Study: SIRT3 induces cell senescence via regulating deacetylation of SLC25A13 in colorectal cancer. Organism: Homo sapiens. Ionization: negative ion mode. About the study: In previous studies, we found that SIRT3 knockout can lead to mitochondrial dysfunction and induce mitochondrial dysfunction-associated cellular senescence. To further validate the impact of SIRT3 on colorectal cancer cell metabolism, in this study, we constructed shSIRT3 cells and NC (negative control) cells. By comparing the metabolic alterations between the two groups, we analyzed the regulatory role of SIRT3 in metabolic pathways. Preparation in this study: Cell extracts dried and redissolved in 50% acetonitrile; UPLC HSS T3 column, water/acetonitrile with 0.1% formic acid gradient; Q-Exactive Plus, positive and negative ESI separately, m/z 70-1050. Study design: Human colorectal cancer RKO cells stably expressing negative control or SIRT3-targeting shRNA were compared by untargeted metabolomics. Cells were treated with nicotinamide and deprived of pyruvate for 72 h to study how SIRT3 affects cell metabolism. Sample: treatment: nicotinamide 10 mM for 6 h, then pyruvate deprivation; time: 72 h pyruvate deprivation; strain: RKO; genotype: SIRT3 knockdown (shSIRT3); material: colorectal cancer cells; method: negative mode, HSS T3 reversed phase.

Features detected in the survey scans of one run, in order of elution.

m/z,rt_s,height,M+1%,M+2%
205.9344,137,2.2e5,-,-
159.8583,137,1.9e5,-,-
257.8181,137,1.6e5,-,-
136.0264,138,1.6e6,-,-
215.8671,138,6.2e5,-,-
217.8642,138,3.9e5,-,-
348.8578,138,3.6e5,-,-
157.8613,138,2.9e5,-,-
726.9708,138,2.7e5,61,-
444.9712,138,2.1e5,-,-
690.0240,138,1.7e5,-,-
696.0407,138,1.7e5,-,-
518.0832,139,1.7e6,21,-
217.0816,139,1.3e6,8,-
199.8980,139,2.0e5,-,-
393.9450,139,1.7e5,-,-
414.0418,140,3.4e5,-,-
283.9016,140,1.7e5,-,-
129.0368,141,1.8e6,-,-
192.9650,141,2.5e5,-,-
255.8210,141,1.9e5,-,-
394.0909,141,1.7e5,-,-
146.9641,142,4.4e5,-,-
252.9152,142,3.4e5,-,-
347.9398,142,2.9e5,-,-
348.9476,142,2.2e5,-,-
511.7904,142,1.7e5,-,-
302.9422,142,1.7e5,-,-
127.0131,143,1.5e6,-,-
129.0175,143,9.4e5,-,-
289.9357,143,5.2e5,-,-
112.9974,143,5.0e5,-,-
241.0817,143,4.7e5,-,-
233.9293,143,3.1e5,-,-
425.0016,143,3.0e5,-,-
271.0051,143,2.8e5,-,-
224.9200,143,2.4e5,-,-
88.9957,143,2.2e5,-,-
88.0103,143,2.1e5,-,-
135.0241,144,8.2e5,-,-
656.9884,144,4.1e5,41,-
410.1225,144,2.5e5,-,-
236.9283,144,1.9e5,-,-
157.0853,144,1.8e5,-,-
659.4863,144,1.8e5,-,-
232.0813,145,8.6e5,-,-
131.0331,145,7.8e5,-,-
103.9184,145,7.6e5,-,-
111.0069,145,5.5e5,-,-
456.0738,145,3.8e5,-,-
220.0074,145,2.1e5,-,-
746.9993,145,1.7e5,-,-
254.9890,145,1.7e5,-,-
288.8758,146,2.1e6,6,86
135.0796,146,6.6e5,-,-
295.8716,146,2.6e5,-,-
297.8686,146,2.3e5,-,-
201.1117,146,1.6e5,-,-
292.8699,147,6.8e5,-,-
321.9634,147,6.4e5,-,-
96.8357,147,5.4e5,-,-
207.9172,147,2.7e5,-,-
119.9451,147,2.0e5,-,-
606.5552,147,1.9e5,-,-
167.0193,149,9.7e5,-,-
84.9493,149,3.5e5,-,-
136.0384,149,3.0e5,-,-
218.9913,149,1.9e5,-,-
269.9238,150,2.8e5,-,-
297.9632,150,2.6e5,-,-
315.9291,150,2.4e5,-,-
253.9069,150,2.3e5,-,-
135.0405,150,2.2e5,-,-
631.5295,150,2.0e5,-,-
135.0161,150,1.7e5,-,-
126.0179,150,1.7e5,-,-
219.9306,150,1.7e5,-,-
78.9572,151,1.5e6,-,-
629.0567,151,1.0e6,-,-
82.9523,151,9.3e5,-,-
116.9267,151,8.9e5,-,-
134.0215,151,5.0e5,-,-
300.9015,151,2.8e5,-,-
129.0304,151,2.7e5,-,-
88.9957,151,2.2e5,-,-
326.0904,151,1.9e5,-,-
142.0491,152,9.1e5,-,-
282.9608,152,6.7e5,-,-
644.0268,152,4.5e5,-,-
247.9930,152,3.1e5,-,-
293.0509,152,2.8e5,-,-
128.0799,152,2.5e5,-,-
255.9038,152,2.3e5,-,-
418.1022,152,2.3e5,-,-
96.0185,152,2.1e5,-,-
275.9580,153,9.4e5,-,-
185.9923,153,8.6e5,-,-
96.8357,153,6.2e5,-,-
185.0300,153,3.6e5,-,-
764.0911,153,3.6e5,-,-
192.9883,153,3.2e5,-,-
315.8944,153,2.7e5,-,-
229.9592,153,2.6e5,-,-
191.0294,153,1.8e5,-,-
271.0687,153,1.7e5,-,-
93.0327,153,1.7e5,-,-
272.9678,153,1.6e5,-,-
279.9525,154,2.1e6,-,-
181.0350,154,1.9e6,4,-
117.0175,154,1.8e6,-,-
203.0172,154,1.7e6,-,-
325.9578,154,1.6e6,-,-
173.0033,154,1.3e6,-,-
151.0243,154,1.1e6,-,-
286.0547,154,1.1e6,-,-
134.9780,154,8.2e5,-,-
268.9623,154,7.7e5,-,-
262.9278,154,5.3e5,-,-
254.8960,154,4.7e5,-,-
372.9938,154,4.3e5,-,-
129.0306,154,4.1e5,-,-
89.0256,154,3.3e5,-,-
284.9253,154,3.1e5,-,-
127.9861,154,2.9e5,-,-
265.0696,154,2.7e5,-,-
702.0514,154,2.5e5,-,-
172.0095,154,2.4e5,-,-
810.0088,154,1.8e5,-,-
270.9614,154,1.8e5,-,-
317.9915,154,1.7e5,-,-
272.9567,155,1.8e6,-,-
135.0348,155,1.6e6,-,-
213.0114,155,8.9e5,-,-
131.0332,155,8.5e5,-,-
273.9649,155,7.3e5,-,-
226.0109,155,6.2e5,-,-
233.0068,155,5.4e5,-,-
345.9645,155,4.3e5,-,-
298.9044,155,4.3e5,-,-
251.9576,155,4.3e5,-,-
706.9998,155,3.4e5,-,-
257.9921,155,2.5e5,-,-
163.0231,155,2.1e5,-,-
173.1166,155,2.1e5,-,-
238.9505,155,2.0e5,-,-
170.8691,155,1.8e5,-,-
628.5554,155,1.8e5,-,-
110.0341,155,1.8e5,-,-
791.0297,155,1.7e5,-,-
347.9617,155,1.7e5,-,-
279.0586,156,2.0e6,14,-
632.5277,156,1.9e6,102,-
196.0212,156,1.9e6,6,-
78.9572,156,1.5e6,-,-
381.9414,156,6.8e5,-,-
309.9881,156,6.5e5,-,-
362.9896,156,5.9e5,-,-
319.9922,156,5.4e5,-,-
694.9601,156,5.4e5,-,-
383.9383,156,4.7e5,-,-
231.0973,156,4.4e5,-,-
124.0134,156,4.3e5,-,-
244.9615,156,4.0e5,-,-
316.9836,156,3.5e5,-,-
488.4879,156,3.1e5,-,-
357.0012,156,3.0e5,-,-
630.0586,156,2.9e5,-,-
355.9936,156,2.7e5,-,-
632.0331,156,2.6e5,-,-
264.9249,156,2.5e5,-,-
226.9263,156,2.4e5,-,-
789.0324,156,2.4e5,-,-
312.9965,156,2.3e5,-,-
551.1348,156,2.2e5,-,-
358.9952,156,2.2e5,-,-
270.9097,156,2.0e5,-,-
696.9600,156,1.9e5,-,-
354.0418,156,1.9e5,-,-
396.8796,156,1.8e5,-,-
374.9887,156,1.8e5,-,-
89.0502,156,1.7e5,-,-
234.9547,157,1.8e6,-,-
565.0455,157,1.2e6,-,-
227.9588,157,1.2e6,-,-
257.0767,157,8.1e5,-,-
318.0752,157,6.5e5,-,-
252.8990,157,6.1e5,-,-
280.9610,157,5.6e5,-,-
236.9551,157,4.8e5,-,-
217.9299,157,3.5e5,-,-
187.9894,157,3.2e5,-,-
275.0259,157,3.2e5,-,-
798.0300,157,3.0e5,-,-
164.0103,157,2.9e5,-,-
363.9972,157,2.7e5,-,-
365.9906,157,2.7e5,-,-
411.9964,157,2.6e5,-,-
284.9563,157,2.4e5,-,-
708.0390,157,1.9e5,-,-
162.8917,157,1.8e5,-,-
